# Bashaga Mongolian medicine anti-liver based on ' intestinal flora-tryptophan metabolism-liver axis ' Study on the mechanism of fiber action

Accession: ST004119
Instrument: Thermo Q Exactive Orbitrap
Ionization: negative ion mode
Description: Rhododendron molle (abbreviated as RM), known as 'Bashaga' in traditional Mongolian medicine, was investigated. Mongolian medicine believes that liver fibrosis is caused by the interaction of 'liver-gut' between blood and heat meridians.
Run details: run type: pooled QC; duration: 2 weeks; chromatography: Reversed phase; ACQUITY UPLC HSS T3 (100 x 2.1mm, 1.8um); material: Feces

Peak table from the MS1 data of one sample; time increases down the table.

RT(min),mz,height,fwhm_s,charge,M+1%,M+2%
8.54,191.1070,2.7e4,26,-,-,-
8.54,310.8640,2.4e4,9,-,-,-
8.57,257.2120,3.0e5,9,1,14,-
8.57,363.8757,3.1e4,20,-,-,-
8.61,436.0593,3.9e5,6,-,-,-
8.61,446.0884,1.7e5,6,-,-,-
8.61,580.3332,1.3e5,11,-,-,-
8.61,456.0692,9.3e4,11,-,-,-
8.61,458.0661,9.0e4,13,-,-,-
8.61,424.1555,6.1e4,13,-,-,-
8.61,414.1265,5.6e4,11,-,-,-
8.61,535.3090,4.8e4,17,-,-,-
8.61,174.8629,3.5e4,22,-,-,-
8.65,134.8638,3.1e5,61,-,-,-
8.65,426.0308,2.6e5,6,-,-,-
8.65,477.3582,2.2e5,11,1,28,-
8.65,395.1528,1.9e5,9,-,-,-
8.65,428.0273,1.9e5,6,-,-,-
8.65,401.0904,1.7e5,9,-,-,-
8.65,463.3792,9.8e4,9,-,-,-
8.65,159.8857,9.4e4,115,-,-,-
8.65,494.1058,8.3e4,26,-,-,-
8.65,621.4365,7.8e4,61,-,-,-
8.65,410.2520,7.3e4,15,-,-,-
8.65,492.1088,7.2e4,30,-,-,-
8.65,551.3949,6.2e4,76,-,-,-
8.65,442.1887,5.6e4,19,-,-,-
8.65,353.2156,5.4e4,11,-,-,-
8.65,161.8836,5.0e4,91,-,-,-
8.65,525.3793,5.0e4,13,-,-,-
8.65,323.2591,4.6e4,13,-,-,-
8.65,328.0519,4.4e4,26,-,-,-
8.65,509.3843,4.0e4,6,-,-,-
8.65,429.3003,3.7e4,13,-,-,-
8.65,371.2259,3.7e4,11,-,-,-
8.68,421.2958,5.4e5,6,-,-,-
8.68,132.8666,4.9e5,95,-,-,-
8.68,150.8885,4.0e5,9,-,-,-
8.68,647.3616,1.6e5,15,1,46,-
8.68,469.2569,1.2e5,21,-,-,-
8.68,152.8855,9.0e4,6,-,-,-
8.68,540.1250,8.6e4,6,-,-,-
8.68,120.8959,8.3e4,13,-,-,-
8.68,347.2590,6.9e4,15,-,-,-
8.68,524.2233,5.6e4,9,-,-,-
8.68,116.9232,4.7e4,26,-,-,-
8.68,170.8698,4.2e4,15,-,-,-
8.68,449.3267,3.7e4,24,-,-,-
8.68,126.8798,3.4e4,35,-,-,-
8.68,232.9313,2.9e4,15,-,-,-
8.68,116.0241,2.5e4,19,-,-,-
8.72,545.3327,2.0e5,13,-,-,-
8.75,295.2276,3.4e5,11,1,18,-
8.75,543.3691,2.1e5,6,-,-,-
8.75,459.3117,1.3e5,11,-,-,-
8.75,568.3617,1.2e5,6,-,-,-
8.75,192.9280,1.1e5,65,-,-,-
8.75,601.4107,9.4e4,9,-,-,-
8.75,459.3479,8.7e4,9,-,-,-
8.75,249.1492,7.4e4,6,-,-,-
8.75,161.8488,3.3e4,87,-,-,-
8.75,117.0179,2.4e4,39,-,-,-
8.79,250.1446,2.5e5,6,-,-,-
8.79,548.2968,2.2e5,9,-,-,-
8.79,337.1996,2.0e5,9,-,-,-
8.79,369.1368,1.5e5,9,-,-,-
8.79,215.8680,9.6e4,6,-,-,-
8.79,387.2905,9.5e4,9,-,-,-
8.79,435.3481,5.4e4,13,-,-,-
8.79,619.4203,2.8e4,63,-,-,-
8.79,495.2785,2.3e4,15,-,-,-
8.83,479.3378,2.5e5,11,1,35,-
8.83,553.3156,1.0e5,13,-,-,-
8.83,501.3198,4.8e4,15,-,-,-
8.86,447.1895,4.7e5,11,1,22,38
8.86,499.1091,4.6e5,9,1,22,-
8.86,464.0939,4.5e5,13,-,-,-
8.86,545.1140,4.4e5,11,1,27,22
8.86,398.1762,4.2e5,13,-,-,-
8.86,440.1867,4.0e5,11,1,29,-
8.86,415.1789,4.0e5,6,-,-,-
8.86,435.2335,3.6e5,13,-,-,-
8.86,444.1809,3.4e5,13,1,31,-
8.86,150.8884,3.3e5,17,-,-,-
8.86,451.1790,2.9e5,9,-,-,-
8.86,580.3333,2.7e5,11,-,-,-
8.86,451.3274,2.7e5,6,-,-,-
8.86,451.1430,2.6e5,9,1,29,-
8.86,461.3271,2.5e5,9,-,-,-
8.86,442.1655,2.3e5,13,-,-,-
8.86,354.1875,2.3e5,9,-,-,-
8.86,335.2358,2.2e5,6,-,-,-
8.86,428.1866,2.2e5,11,-,-,-
8.86,445.3322,2.1e5,17,-,-,-
8.86,491.3377,2.1e5,9,-,-,-
8.86,416.1728,2.1e5,6,-,-,-
8.86,433.2955,2.0e5,15,-,-,-
8.86,389.1550,1.9e5,6,-,-,-
8.86,471.3478,1.7e5,13,-,-,-
8.86,403.1791,1.6e5,6,-,-,-
8.86,136.8620,1.6e5,21,-,-,-
8.86,623.4526,1.5e5,41,-,-,-
8.86,562.1035,1.4e5,11,-,-,-
8.86,179.8409,1.3e5,15,-,-,-
8.86,428.1169,1.0e5,6,-,-,-
8.86,457.2961,1.0e5,17,-,-,-
8.86,177.8437,8.8e4,13,-,-,-
8.86,383.2201,8.6e4,13,-,-,-
8.86,557.3148,8.3e4,15,-,-,-
8.86,535.1589,8.1e4,6,-,-,-
8.86,461.1716,7.8e4,15,-,-,-
8.86,579.0939,6.4e4,13,-,-,-
8.86,603.4261,6.3e4,71,-,-,-
8.86,567.0964,6.1e4,21,-,-,-
8.86,329.0279,5.2e4,24,-,-,-
8.86,137.0092,5.1e4,13,-,-,-
8.86,513.2886,2.7e4,11,-,-,-
8.90,481.1700,2.1e5,17,-,-,-
8.90,443.3168,9.1e4,17,-,-,-
8.90,503.2098,7.5e4,17,-,-,-
8.90,176.8424,7.1e4,15,-,-,-
8.93,543.2781,3.0e5,6,-,-,-
8.93,412.3432,1.8e5,6,-,-,-
8.93,120.8954,1.5e5,11,-,-,-
8.93,194.9050,1.1e5,13,-,-,-
8.93,483.1653,8.4e4,6,-,-,-
8.93,126.9038,8.4e4,19,-,-,-
8.93,461.3637,4.3e4,9,-,-,-
8.97,218.8758,3.7e5,9,-,-,-
8.97,608.1879,2.9e5,9,1,41,-
8.97,595.2362,2.4e5,9,-,-,-
8.97,118.8984,2.4e5,13,-,-,-
8.97,578.2465,1.6e5,9,-,-,-
8.97,507.3690,1.5e5,36,1,45,-
8.97,631.2129,1.4e5,9,-,-,-
8.97,138.8889,1.3e5,13,-,-,-
8.97,152.8855,1.1e5,17,-,-,-
8.97,213.8825,1.1e5,11,-,-,-
8.97,226.9086,1.1e5,41,-,-,-
8.97,220.8725,9.5e4,13,-,-,-
8.97,169.8329,9.0e4,9,-,-,-
8.97,622.2551,7.6e4,9,-,-,-
8.97,209.9483,6.5e4,6,-,-,-
8.97,178.8423,6.3e4,13,-,-,-
8.97,571.2891,6.0e4,11,-,-,-
8.97,249.8916,6.0e4,15,-,-,-
8.97,116.9313,6.0e4,26,-,-,-
8.97,226.8296,5.5e4,11,-,-,-
8.97,148.9691,4.1e4,15,-,-,-
8.97,154.8677,3.5e4,32,-,-,-
9.00,234.8194,3.9e5,43,-,-,-
9.00,297.1528,3.3e5,30,1,26,-
9.00,153.8675,3.2e5,30,-,-,-
9.00,118.9256,2.1e5,54,-,-,-
9.00,149.9934,1.8e5,97,-,-,-
9.00,297.7331,1.8e5,22,-,-,-
9.00,235.9257,1.6e5,41,-,-,-
9.00,336.2543,1.3e5,6,-,-,-
9.00,447.3117,1.2e5,9,-,-,-
9.00,235.8196,9.9e4,49,-,-,-
9.00,182.9184,8.9e4,78,-,-,-
9.00,162.9126,7.5e4,11,-,-,-
9.00,167.8357,6.7e4,26,-,-,-
9.00,290.8536,6.1e4,41,-,-,-
9.00,157.8619,6.0e4,19,-,-,-
9.00,492.1087,5.8e4,9,-,-,-
9.00,255.7909,4.3e4,17,-,-,-
9.00,259.8774,3.1e4,13,-,-,-
9.00,138.8947,2.6e4,17,-,-,-
9.04,551.3433,4.9e5,11,1,31,-
9.04,591.3185,3.6e5,9,1,45,-
9.04,583.4575,3.2e5,6,-,-,-
9.04,491.2102,2.7e5,6,-,-,-
9.04,405.3011,1.8e5,6,-,-,-
9.04,431.3165,1.4e5,11,-,-,-
9.04,526.1288,7.5e4,9,-,-,-
9.04,488.1553,6.6e4,9,-,-,-
9.04,345.2436,5.8e4,6,-,-,-
9.04,489.3584,4.7e4,9,-,-,-
9.04,420.8409,4.3e4,13,-,-,-
9.04,348.8589,3.9e4,13,-,-,-
9.04,579.4258,3.6e4,9,-,-,-
9.04,197.8031,2.6e4,15,-,-,-
9.04,326.8298,2.4e4,37,-,-,-
9.08,102.9474,3.2e5,52,-,-,-
9.08,389.2696,2.9e5,11,-,-,-
9.08,257.2120,2.4e5,9,-,-,-
9.08,413.2681,1.6e5,9,-,-,-
9.08,640.2917,1.5e5,9,1,38,-
9.08,409.2959,1.3e5,11,-,-,-
9.08,506.3247,1.2e5,9,1,34,-
9.08,475.3272,1.2e5,13,-,-,-
9.08,668.2869,6.7e4,9,-,-,-
9.08,541.3165,5.0e4,17,-,-,-
9.08,390.1609,4.4e4,9,-,-,-
9.08,505.3536,4.0e4,19,-,-,-
9.08,539.3258,3.8e4,9,-,-,-
9.11,473.3270,3.2e5,6,-,-,-
9.11,585.3517,2.4e5,9,1,29,-
9.11,636.3489,1.4e5,9,-,-,-
9.11,307.8558,1.3e5,41,-,-,-
9.11,293.2485,1.1e5,17,-,-,-
9.11,511.3037,1.1e5,9,-,-,-
9.11,558.3327,1.0e5,9,-,-,-
9.11,215.8679,9.6e4,37,-,-,-
9.11,508.3403,8.9e4,9,-,-,-
9.11,324.8458,7.0e4,15,-,-,-
9.11,225.8969,6.9e4,15,-,-,-
9.11,358.8413,3.8e4,11,-,-,-
9.11,362.7836,3.6e4,13,-,-,-
9.11,161.8489,3.2e4,13,-,-,-
9.11,202.9056,2.8e4,17,-,-,-
9.11,492.7708,2.5e4,36,-,-,-
9.15,401.2696,2.0e5,9,-,-,-
9.15,457.3323,7.7e4,11,-,-,-
9.15,489.3220,7.6e4,9,-,-,-
9.15,217.8651,7.5e4,26,-,-,-
9.15,242.8872,6.0e4,15,-,-,-
9.15,253.7935,5.6e4,17,-,-,-
9.15,252.9161,5.4e4,17,-,-,-
9.15,106.0398,4.7e4,6,-,-,-
9.15,554.7185,3.9e4,37,-,-,-
9.15,353.8488,3.3e4,30,-,-,-
9.15,404.8459,3.1e4,41,-,-,-
9.15,297.8269,3.0e4,15,-,-,-
9.15,227.8940,2.4e4,11,-,-,-
9.15,349.2748,2.3e4,17,-,-,-
9.18,469.3323,2.4e5,6,-,-,-
9.18,125.8719,7.8e4,22,-,-,-
9.18,441.2314,7.5e4,13,-,-,-
9.18,535.4001,7.1e4,37,1,39,-
9.18,627.4830,4.8e4,17,-,-,-
9.18,239.9031,3.3e4,21,-,-,-
9.18,220.8216,2.9e4,34,-,-,-
9.18,342.8547,2.3e4,11,-,-,-
9.18,389.9217,2.3e4,9,-,-,-
9.18,111.0187,2.3e4,30,-,-,-
9.22,443.1737,4.6e5,9,-,-,-
9.22,375.2903,4.1e5,9,-,-,-
9.22,458.0850,3.7e5,11,-,-,-
9.22,426.1715,3.5e5,9,-,-,-
9.22,416.1425,3.0e5,6,-,-,-
9.22,460.0822,3.0e5,6,-,-,-
9.22,445.1739,2.6e5,9,-,-,-
9.22,482.1460,1.4e5,6,-,-,-
9.22,325.2747,1.3e5,15,-,-,-
9.22,513.3197,8.7e4,6,-,-,-
9.22,482.7890,8.1e4,39,-,-,-
9.22,189.9307,5.3e4,49,-,-,-
9.22,441.2631,5.1e4,15,-,-,-
9.22,612.3149,4.6e4,15,-,-,-
9.22,506.3404,4.5e4,11,-,-,-
9.22,471.3107,3.8e4,19,-,-,-
9.22,395.1526,3.3e4,9,-,-,-
9.22,622.4398,3.0e4,28,-,-,-
9.22,328.0524,2.8e4,11,-,-,-
9.26,467.3150,1.8e5,13,-,-,-
9.26,437.3271,1.0e5,13,1,44,-
9.26,313.1111,7.3e4,17,-,-,-
9.26,481.2574,6.6e4,17,-,-,-
9.26,335.8618,4.6e4,17,-,-,-
9.26,145.9177,3.5e4,9,-,-,-
9.29,339.2149,3.0e5,6,-,-,-
9.29,494.3337,2.8e5,6,-,-,-
9.29,602.2903,2.2e5,6,-,-,-
9.29,532.3017,1.4e5,6,-,-,-
9.29,321.2434,1.4e5,9,-,-,-
9.29,564.2392,1.3e5,9,-,-,-
9.29,473.3634,1.1e5,24,1,33,-
9.29,539.1715,1.1e5,11,-,-,-
9.29,469.3104,1.0e5,6,-,-,-
9.29,258.9157,9.3e4,56,-,-,-
9.29,148.9177,8.4e4,75,-,-,-
9.29,148.9691,8.3e4,11,-,-,-
9.29,711.4160,7.9e4,9,-,-,-
9.29,178.8407,6.1e4,13,-,-,-
9.29,573.4154,5.2e4,11,-,-,-
9.29,511.2730,5.1e4,11,-,-,-
9.29,340.8542,4.8e4,11,-,-,-
9.29,191.9312,4.7e4,39,-,-,-
9.29,145.9300,4.6e4,37,-,-,-
9.29,559.3248,3.6e4,13,-,-,-
9.33,114.9328,5.2e5,88,-,-,-
9.33,466.3310,3.9e5,6,-,-,-
9.33,135.9698,3.8e5,11,-,-,-
9.33,218.8758,3.4e5,11,-,-,-
9.33,120.8954,3.2e5,9,-,-,-
9.33,118.9256,2.8e5,21,-,-,-
9.33,117.9178,2.8e5,32,-,-,-
9.33,247.8922,2.1e5,32,-,-,-
9.33,152.8855,1.9e5,9,-,-,-
9.33,356.2804,1.7e5,11,-,-,-
9.33,567.3324,1.5e5,6,1,60,-
9.33,592.2626,1.5e5,9,1,41,-
9.33,605.4421,1.4e5,36,-,-,-
9.33,138.8888,1.4e5,13,-,-,-
9.33,609.2529,1.4e5,9,-,-,-
9.33,220.8725,1.2e5,11,-,-,-
9.33,119.8986,1.1e5,9,-,-,-
9.33,507.2334,1.1e5,15,-,-,-
9.33,571.3999,1.1e5,6,-,-,-
9.33,169.8330,9.7e4,13,-,-,-
9.33,213.8825,9.6e4,11,-,-,-
9.33,167.8357,9.6e4,11,-,-,-
9.33,116.9315,9.1e4,30,-,-,-
9.33,176.8424,9.0e4,15,-,-,-
9.33,189.8607,8.5e4,11,-,-,-
9.33,178.8426,7.3e4,9,-,-,-
9.33,326.9033,7.1e4,22,-,-,-
9.33,497.2940,7.0e4,15,-,-,-
9.33,463.3428,6.9e4,15,-,-,-
9.33,533.3844,6.7e4,13,-,-,-
9.33,151.8886,6.6e4,11,-,-,-
9.33,249.8917,6.3e4,9,-,-,-
9.33,527.3042,6.3e4,9,-,-,-
9.33,245.9033,6.2e4,11,-,-,-
9.33,643.4201,4.7e4,11,-,-,-
9.33,472.8335,4.7e4,34,-,-,-
9.33,228.9042,4.1e4,17,-,-,-
9.33,180.8393,4.0e4,9,-,-,-
9.33,247.8985,4.0e4,11,-,-,-
9.33,190.8581,3.9e4,13,-,-,-
9.33,102.9322,3.7e4,30,-,-,-
9.33,424.7834,3.6e4,51,-,-,-
9.33,509.3843,3.6e4,15,-,-,-
9.33,495.3156,3.1e4,19,-,-,-
9.33,137.0093,2.6e4,11,-,-,-
9.36,538.3229,3.1e5,9,-,-,-
9.36,511.3046,1.3e5,11,-,-,-
9.36,218.8244,9.0e4,43,-,-,-
9.36,429.3009,8.4e4,11,-,-,-
9.36,564.3385,6.8e4,15,-,-,-
9.36,177.9076,6.8e4,21,-,-,-
9.36,477.3582,5.3e4,6,-,-,-
9.36,246.8636,4.7e4,17,-,-,-
9.36,461.3635,4.2e4,13,-,-,-
9.36,215.9934,4.0e4,24,-,-,-
9.36,535.2729,3.7e4,21,-,-,-
9.36,165.9080,3.6e4,17,-,-,-
9.36,225.1492,3.1e4,22,-,-,-
9.36,227.9346,3.1e4,45,-,-,-
9.36,524.2237,3.1e4,15,-,-,-
9.36,270.7783,3.0e4,15,-,-,-
9.36,286.8412,2.9e4,34,-,-,-
9.36,329.0280,2.8e4,15,-,-,-
9.36,128.9272,2.5e4,11,-,-,-
9.40,459.3116,1.5e5,11,1,32,-
9.40,440.1190,1.5e5,6,-,-,-
9.40,671.3643,6.8e4,6,-,-,-
9.40,478.0926,6.1e4,6,-,-,-
9.40,176.8361,2.6e4,13,-,-,-
9.40,294.8305,2.4e4,13,-,-,-
9.43,594.3773,3.8e5,11,-,-,-
9.43,427.2852,2.2e5,7,-,-,-
9.43,283.2279,1.5e5,11,-,-,-
9.43,621.4002,1.2e5,11,1,48,-
9.43,606.4453,5.5e4,37,-,-,-
9.43,481.3534,4.1e4,30,-,-,-
9.43,362.7836,3.3e4,13,-,-,-
9.43,611.3671,3.1e4,9,-,-,-
9.43,484.7894,2.8e4,28,2,95,-
9.43,241.7931,2.6e4,9,-,-,-
9.47,413.3061,3.3e5,7,-,-,-
9.47,316.7783,5.4e4,21,-,-,-
9.47,235.8435,4.9e4,13,-,-,-
9.47,637.4676,3.7e4,9,-,-,-
9.47,174.9253,3.6e4,19,-,-,-
9.47,355.8491,3.3e4,19,-,-,-
9.47,541.3198,3.2e4,21,-,-,-
9.47,104.9267,2.5e4,9,-,-,-
9.47,163.0027,2.3e4,15,-,-,-
9.47,202.8567,2.3e4,11,-,-,-
9.51,125.8719,7.6e4,15,-,-,-
9.51,537.2442,3.9e4,19,-,-,-
9.51,408.7891,3.1e4,13,-,-,-
9.51,244.0041,2.4e4,17,-,-,-
9.54,356.2806,2.6e5,9,1,24,-
9.54,173.9252,1.9e5,43,-,-,-
9.54,129.9351,1.4e5,45,-,-,-
9.54,236.8166,1.2e5,21,-,-,-
9.54,163.8963,1.1e5,17,-,-,-
9.54,201.8583,9.2e4,19,-,-,-
9.54,119.9063,7.4e4,13,-,-,-
9.54,499.3096,6.5e4,21,-,-,-
9.54,435.3122,6.1e4,13,1,38,-
9.54,447.3480,6.0e4,30,-,-,-
9.54,253.7936,5.0e4,17,-,-,-
9.54,165.8935,4.1e4,19,-,-,-
9.54,519.0724,3.5e4,11,-,-,-
9.54,425.2830,3.4e4,15,-,-,-
9.54,255.7910,3.3e4,9,-,-,-
9.54,178.8332,3.0e4,17,-,-,-
9.54,517.0755,2.7e4,11,-,-,-
9.54,163.8459,2.5e4,13,-,-,-
9.58,433.3321,3.0e5,11,1,25,-
9.58,471.3473,1.1e5,11,1,25,-
9.58,186.9333,3.1e4,28,-,-,-
9.58,413.1421,3.0e4,11,-,-,-
9.58,286.8836,2.9e4,17,-,-,-
9.58,165.9281,2.9e4,11,-,-,-
